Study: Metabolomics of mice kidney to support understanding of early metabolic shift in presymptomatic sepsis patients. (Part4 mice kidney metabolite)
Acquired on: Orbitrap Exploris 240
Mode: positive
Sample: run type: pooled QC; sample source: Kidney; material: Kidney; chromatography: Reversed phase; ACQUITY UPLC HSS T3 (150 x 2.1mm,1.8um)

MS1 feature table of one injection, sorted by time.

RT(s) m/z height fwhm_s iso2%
489 171.102 1.8e6 3 -
489 249.146 9.9e5 3 -
489 129.055 7.9e5 3 -
489 430.347 7.4e5 3 -
489 189.112 7.0e5 3 -
489 706.328 5.2e5 3 -
489 253.180 4.5e5 6 -
489 177.127 4.0e5 4 -
489 143.070 3.7e5 3 -
489 377.301 3.2e5 7 -
489 111.044 2.6e5 3 -
489 209.154 1.6e6 4 -
489 135.117 4.5e5 3 -
489 253.141 3.9e5 4 -
489 200.237 3.8e5 3 -
489 149.060 3.4e5 3 -
489 153.127 3.4e5 3 -
489 149.132 3.2e5 3 -
490 221.117 1.2e6 3 -
490 278.209 1.2e6 4 -
490 290.269 1.1e6 3 -
490 135.080 1.1e6 3 -
490 310.235 9.9e5 3 -
490 277.180 9.5e5 3 -
490 149.096 5.6e5 3 -
490 201.127 5.3e5 3 -
490 294.206 3.4e5 3 -
490 219.174 2.7e5 7 -
490 130.159 2.7e5 57 -
490 239.200 2.4e5 5 -
491 387.193 4.7e5 3 -
493 347.126 1.4e6 5 -
493 311.128 5.0e5 3 -
493 223.075 3.4e5 3 -
494 230.248 4.5e5 3 -
495 237.079 5.0e5 5 -
495 163.039 3.7e5 5 -
495 129.127 3.7e5 3 -
495 149.023 1.3e6 4 -
495 177.055 7.6e5 3 -
495 667.916 4.7e5 3 -
495 203.143 4.6e5 4 -
495 251.127 4.5e5 3 -
495 111.092 3.2e5 65 -
496 239.162 1.0e6 5 -
496 111.117 9.0e5 5 -
496 304.300 7.9e5 3 -
496 263.082 5.2e5 4 -
497 229.143 8.2e5 3 -
497 99.008 4.0e5 3 -
497 225.043 2.7e5 3 -
497 343.209 2.6e5 3 -
497 337.075 1.9e6 3 -
497 315.093 1.8e6 3 -
497 288.253 1.6e6 3 -
497 288.290 1.5e6 4 -
497 224.062 1.2e6 4 -
497 299.062 1.2e6 3 -
497 225.060 9.5e5 4 -
497 332.120 9.4e5 3 -
497 298.082 9.2e5 3 -
497 447.283 6.9e5 3 -
497 299.078 5.0e5 3 -
497 430.888 4.3e5 3 -
497 432.885 4.1e5 3 -
498 268.227 6.4e5 5 -
498 656.401 3.8e5 3 -
500 667.414 8.6e5 4 -
500 325.201 5.4e5 3 -
500 689.427 4.8e5 4 -
500 185.154 4.4e5 4 -
500 167.143 3.6e5 3 -
500 567.364 2.7e5 4 -
500 623.388 2.0e6 5 -
500 645.401 1.4e6 4 -
500 337.272 4.2e5 11 -
501 249.183 1.3e6 3 -
501 209.190 1.1e6 3 -
501 191.179 8.9e5 4 -
501 135.117 5.0e5 4 -
501 153.127 3.4e5 4 -
501 237.185 2.8e5 9 -
501 265.157 2.6e5 6 -
502 294.206 1.3e6 3 -
502 310.201 7.0e5 3 -
502 964.585 3.6e5 3 -
502 315.157 3.3e5 3 -
502 277.180 3.0e5 5 -
502 307.248 2.8e5 5 -
502 425.270 1.4e6 3 -
502 832.506 1.4e6 3 13
502 876.532 9.0e5 4 -
502 920.558 6.5e5 3 -
502 221.117 4.9e5 4 -
502 211.169 4.2e5 9 -
502 272.258 3.5e5 3 -
502 416.756 2.7e5 3 -
502 392.243 2.5e5 3 -
503 700.427 2.1e6 3 -
503 744.454 2.1e6 3 11
503 788.479 1.8e6 3 -
503 231.159 1.6e6 3 -
503 175.096 7.3e5 3 -
503 403.257 6.5e5 3 -
503 119.034 3.6e5 3 -
503 269.173 3.5e5 3 -
503 253.141 3.0e5 3 -
503 87.084 2.5e5 7 -
503 394.743 2.4e5 3 -
504 656.401 2.0e6 3 10
504 612.375 1.7e6 3 -
504 568.348 1.3e6 3 -
504 524.322 1.0e6 3 -
504 480.296 6.3e5 3 -
504 436.270 4.2e5 3 -
504 309.206 1.9e6 3 -
505 367.257 4.1e5 3 -
506 297.204 6.6e5 61 -
506 239.164 1.9e6 3 -
506 256.191 4.7e5 3 -
506 183.102 4.7e5 5 -
506 353.266 3.5e5 59 -
506 330.227 3.2e5 3 -
506 86.060 2.7e5 5 -
506 296.222 2.6e5 3 -
506 87.084 2.5e5 9 -
507 205.159 7.9e5 3 -
507 310.201 7.2e5 3 -
507 368.301 4.4e5 3 -
507 135.080 4.0e5 4 -
507 698.265 2.8e5 55 -
508 198.185 1.1e6 3 -
508 301.249 6.0e5 3 -
509 331.188 9.5e5 4 -
509 291.196 8.6e5 3 -
509 165.055 3.2e5 3 -
510 253.143 2.8e5 5 -
510 365.278 8.6e5 3 -
510 240.232 3.5e5 3 -
510 186.185 3.1e5 3 -
511 280.248 8.2e5 3 -
511 263.222 5.0e5 4 -
512 354.285 1.8e6 4 -
512 203.107 1.7e6 3 -
512 221.117 1.3e6 4 -
512 238.144 6.2e5 3 -
512 294.206 3.6e5 3 -
512 320.243 3.6e5 7 -
512 315.135 3.6e5 3 -
512 264.873 2.7e5 59 -
513 230.211 3.7e5 4 -
517 189.073 1.5e6 70 -
517 235.169 1.2e6 3 -
517 256.300 8.5e5 4 -
520 267.157 8.4e5 3 -
520 189.112 6.6e5 3 -
520 129.055 5.8e5 3 -
520 87.044 5.5e5 4 -
521 304.894 4.7e5 74 -
521 316.321 2.5e5 3 -
522 297.242 5.1e5 3 -
522 332.280 4.9e5 3 -
522 279.232 4.7e5 4 -
522 682.290 5.5e5 59 -
522 337.235 5.2e5 3 -
522 382.296 4.4e5 4 -
522 315.253 3.5e5 3 -
523 315.264 7.3e5 6 -
525 288.253 4.1e5 4 -
525 186.185 2.4e5 4 -
526 219.174 4.5e5 5 -
526 163.075 3.0e5 5 -
526 212.201 4.8e5 3 -
526 279.204 3.6e5 3 -
526 177.127 3.2e5 3 -
526 98.984 3.2e5 3 -
526 211.109 2.9e5 3 -
527 161.096 5.2e5 4 -
528 660.309 2.6e5 32 -
528 91.737 1.5e6 2 -
528 613.170 6.3e5 5 -
528 603.214 3.0e5 5 -
528 146.081 2.5e5 5 -
528 336.931 2.4e5 75 -
529 467.239 1.8e6 5 -
529 540.269 1.7e6 5 -
529 93.853 1.4e6 3 -
529 444.362 1.4e6 5 -
529 94.180 1.3e6 3 -
529 203.086 1.3e6 3 -
529 413.320 8.6e5 3 -
529 868.657 8.3e5 3 -
529 824.626 7.8e5 3 -
529 513.244 7.3e5 4 -
529 107.588 6.6e5 3 -
529 878.546 4.7e5 3 -
529 646.937 4.2e5 3 -
529 88.968 3.0e5 33 -
529 315.301 1.8e6 3 -
529 93.628 1.4e6 3 -
529 213.149 9.0e5 4 -
529 457.358 8.3e5 5 -
529 412.335 8.1e5 3 -
529 657.428 6.9e5 3 -
529 94.292 6.5e5 3 -
529 474.354 6.5e5 3 -
529 846.611 6.1e5 3 -
529 503.290 5.1e5 5 -
529 394.303 4.8e5 3 -
529 499.265 3.9e5 3 -
529 341.278 3.8e5 3 -
529 635.151 3.6e5 4 -
529 840.643 3.6e5 5 -
529 497.273 3.5e5 5 -
529 426.322 3.3e5 3 -
529 116.986 2.9e5 38 -
530 451.276 1.2e6 5 -
530 581.233 6.4e5 5 -
530 316.321 6.3e5 3 -
530 267.172 6.1e5 7 -
530 427.328 2.9e5 3 -
531 366.285 7.8e5 3 -
531 349.259 7.0e5 3 -
531 248.258 6.9e5 3 -
531 170.118 3.1e5 85 -
531 257.211 1.2e6 3 -
531 387.215 7.0e5 3 -
531 310.201 3.6e5 4 -
531 239.070 2.8e5 3 -
531 660.309 2.8e5 24 -
531 325.144 2.6e5 22 -
532 335.126 1.2e6 3 -
533 163.039 1.6e6 5 -
533 310.311 1.2e6 12 -
533 195.102 6.3e5 3 -
533 265.216 5.3e5 5 -
533 266.209 1.4e6 3 -
533 223.097 3.9e5 3 -
533 332.293 3.4e5 7 -
534 269.248 5.6e5 5 -
534 111.092 2.8e5 24 -
535 381.298 3.7e5 12 -
535 361.222 1.8e6 3 -
535 383.204 8.0e5 3 -
535 698.265 2.9e5 11 -
535 378.249 2.6e5 3 -
536 129.055 6.2e5 4 -
536 281.173 4.2e5 3 -
536 203.128 4.0e5 5 -
536 143.070 2.8e5 4 -
537 223.064 1.5e6 3 -
537 222.183 1.5e6 3 -
537 167.055 9.8e5 3 -
537 371.101 9.2e5 4 -
537 298.082 7.5e5 4 -
537 299.062 5.0e5 4 -
537 299.079 4.3e5 3 -
537 149.045 4.1e5 3 -
537 411.094 3.9e5 3 -
537 181.071 2.5e5 3 -
537 682.291 5.3e5 12 -
539 181.050 4.8e5 3 -
539 317.115 4.4e5 4 -
539 233.211 5.0e5 3 -
539 359.291 3.6e5 4 -
540 332.331 2.7e5 3 -
541 185.117 2.2e6 4 -
541 281.173 3.7e5 4 -
541 353.266 3.5e5 12 -
541 217.143 3.1e5 10 -
541 399.235 7.5e5 4 -
541 359.243 3.3e5 4 -
541 277.237 3.0e5 3 -
543 271.227 1.3e6 5 -
543 285.242 7.9e5 5 -
543 293.209 2.5e5 3 -
543 399.179 2.5e5 3 -
543 292.285 6.7e5 3 -
543 275.258 6.6e5 4 -
543 275.222 6.6e5 4 -
543 355.215 3.5e5 4 -
544 191.086 1.7e6 3 -
545 233.190 1.7e6 3 -
545 316.285 2.8e5 3 -
545 316.321 2.7e5 3 -
545 380.301 1.8e6 5 -
545 719.492 8.3e5 4 -
545 392.281 5.5e5 5 -
545 357.245 4.6e5 5 -
545 415.248 3.2e5 5 -
546 397.237 5.6e5 6 -
546 75.044 3.9e5 11 -
546 375.255 2.5e5 3 -
546 158.027 2.4e5 86 -
547 297.082 7.5e5 4 -
547 321.167 6.1e5 4 -
547 750.399 3.2e5 6 -
548 200.201 1.2e6 5 -
548 887.291 3.1e5 5 -
549 421.323 9.5e5 3 -
549 363.320 6.7e5 3 -
549 710.585 3.4e5 5 -
549 790.311 2.9e5 4 -
549 163.112 2.8e5 7 -
549 708.384 3.5e5 4 -
551 443.205 1.9e6 3 -
551 336.311 1.7e6 4 -
551 416.268 9.1e5 3 -
551 459.179 6.7e5 3 -
551 746.986 5.9e5 3 -
551 423.242 5.6e5 4 -
551 789.427 5.5e5 12 -
551 749.244 5.5e5 7 -
551 467.206 3.6e5 3 -
551 748.982 3.5e5 5 -
551 421.223 1.1e6 3 -
551 319.284 8.3e5 4 -
551 247.227 8.0e5 6 -
551 792.255 6.1e5 11 -
551 711.483 4.7e5 3 -
551 710.133 4.3e5 5 -
551 790.370 4.2e5 17 -
551 837.622 3.9e5 4 -
551 889.723 3.6e5 6 -
551 889.787 2.8e5 4 -
552 749.454 8.1e5 7 -
552 748.824 6.5e5 9 -
552 675.795 5.9e5 6 -
552 712.030 4.7e5 14 -
552 709.685 4.2e5 9 -
552 749.717 3.9e5 5 -
552 750.612 3.4e5 7 -
552 751.876 3.4e5 8 -
552 255.232 3.3e5 23 -
552 836.570 2.8e5 7 -
552 746.774 1.6e6 10 -
552 746.300 1.1e6 6 -
552 709.085 9.9e5 10 -
552 427.267 5.7e5 5 -
552 887.604 5.5e5 10 -
552 335.279 5.5e5 8 -
552 308.280 5.3e5 6 -
552 835.218 4.4e5 7 -
552 746.248 4.4e5 5 -
552 747.930 4.1e5 14 -
552 678.124 3.4e5 6 -
552 440.359 3.4e5 6 -
552 792.143 2.8e5 7 -
553 886.542 1.2e6 9 -
553 291.253 1.2e6 6 -
553 788.316 9.7e5 12 -
553 789.315 9.0e5 12 -
553 835.332 7.5e5 7 -
553 712.081 6.5e5 10 -
553 710.534 5.7e5 12 -
553 352.306 5.4e5 7 -
553 676.749 4.2e5 5 -
553 353.266 3.6e5 8 -
553 836.685 3.6e5 11 -
553 838.681 3.2e5 7 -
553 396.332 3.2e5 7 -
553 712.182 2.8e5 10 -
554 834.452 1.8e6 9 -
554 273.185 1.4e6 5 -
554 787.704 1.2e6 12 -
554 747.825 1.2e6 4 -
554 834.569 1.0e6 10 -
554 889.660 6.3e5 8 -
554 791.202 6.0e5 6 -
554 788.426 5.6e5 6 -
554 675.368 5.5e5 9 -
554 712.981 4.7e5 5 -
554 711.832 4.7e5 10 -
554 712.232 3.0e5 9 -
554 382.837 2.4e5 24 -
554 834.275 2.1e6 11 -
554 834.157 1.9e6 12 -
554 834.510 1.8e6 7 -
554 675.558 1.3e6 8 -
554 787.761 1.3e6 7 -
554 789.149 1.1e6 9 -
554 746.880 9.0e5 7 -
554 710.435 8.6e5 10 -
554 945.643 8.1e5 5 -
554 747.878 8.1e5 5 -
554 710.585 6.5e5 8 -
554 835.744 5.3e5 12 -
554 750.560 4.7e5 8 -
554 713.281 4.4e5 5 -
554 790.480 4.0e5 7 -
554 889.536 3.9e5 9 -
554 789.536 3.8e5 5 -
554 887.980 3.1e5 9 -
554 792.366 2.7e5 7 -
555 886.229 1.5e6 6 -
555 945.376 1.2e6 7 -
555 834.039 1.0e6 9 -
555 945.176 9.6e5 3 -
555 886.104 9.5e5 6 -
555 749.296 8.8e5 7 -
